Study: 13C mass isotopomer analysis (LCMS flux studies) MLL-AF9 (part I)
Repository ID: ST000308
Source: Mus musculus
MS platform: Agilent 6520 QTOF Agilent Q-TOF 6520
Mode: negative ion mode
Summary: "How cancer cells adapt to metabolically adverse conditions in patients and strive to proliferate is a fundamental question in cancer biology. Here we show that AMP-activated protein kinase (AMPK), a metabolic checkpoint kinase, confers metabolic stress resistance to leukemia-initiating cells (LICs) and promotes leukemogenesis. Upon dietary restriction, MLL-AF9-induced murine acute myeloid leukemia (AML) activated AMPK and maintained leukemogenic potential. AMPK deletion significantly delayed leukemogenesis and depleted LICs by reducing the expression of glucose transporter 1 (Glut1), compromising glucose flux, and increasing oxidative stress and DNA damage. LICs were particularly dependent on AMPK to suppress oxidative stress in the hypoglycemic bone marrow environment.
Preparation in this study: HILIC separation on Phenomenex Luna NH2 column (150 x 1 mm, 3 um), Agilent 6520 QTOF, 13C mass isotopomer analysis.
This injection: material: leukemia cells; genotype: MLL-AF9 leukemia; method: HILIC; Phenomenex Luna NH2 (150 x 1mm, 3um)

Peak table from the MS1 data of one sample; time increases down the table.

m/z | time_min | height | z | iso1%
290.064 | 0.16 | 1.2e3 | - | -
194.904 | 0.19 | 1.8e3 | - | -
392.294 | 0.23 | 1.2e3 | - | -
666.304 | 0.29 | 1.4e3 | - | -
331.099 | 0.32 | 1.7e3 | - | -
821.632 | 0.36 | 1.6e3 | - | -
290.064 | 0.41 | 1.5e3 | - | -
525.143 | 0.49 | 1.2e3 | - | -
445.224 | 0.51 | 1.5e3 | - | -
782.567 | 0.51 | 1.4e3 | - | -
329.091 | 0.52 | 1.8e3 | - | -
249.970 | 0.54 | 1.2e3 | - | -
389.118 | 0.56 | 1.3e3 | - | -
639.210 | 0.57 | 1.4e3 | - | -
276.048 | 0.59 | 1.3e3 | - | -
703.516 | 0.66 | 1.4e3 | - | -
388.133 | 0.69 | 1.4e3 | - | -
629.492 | 0.71 | 1.3e3 | - | -
193.052 | 0.74 | 1.3e3 | - | -
604.511 | 0.74 | 1.2e3 | - | -
316.063 | 0.74 | 1.2e3 | - | -
620.436 | 0.74 | 1.2e3 | - | -
649.470 | 0.76 | 1.7e3 | - | -
630.551 | 0.76 | 1.3e3 | - | -
345.087 | 0.77 | 3.3e3 | - | -
271.152 | 0.77 | 1.8e3 | - | -
773.153 | 0.79 | 2.0e3 | - | -
249.974 | 0.79 | 1.3e3 | - | -
467.141 | 0.79 | 1.2e3 | - | -
681.520 | 0.81 | 1.3e3 | - | -
393.279 | 0.82 | 1.3e3 | - | -
794.569 | 0.84 | 1.5e3 | - | -
675.502 | 0.91 | 2.4e3 | - | -
400.052 | 0.91 | 1.3e3 | - | -
837.640 | 0.92 | 1.2e3 | - | -
466.146 | 0.94 | 2.4e3 | - | -
347.089 | 1.01 | 1.6e3 | - | -
809.566 | 1.01 | 1.4e3 | - | -
681.523 | 1.01 | 1.4e3 | - | -
345.091 | 1.04 | 3.8e3 | - | -
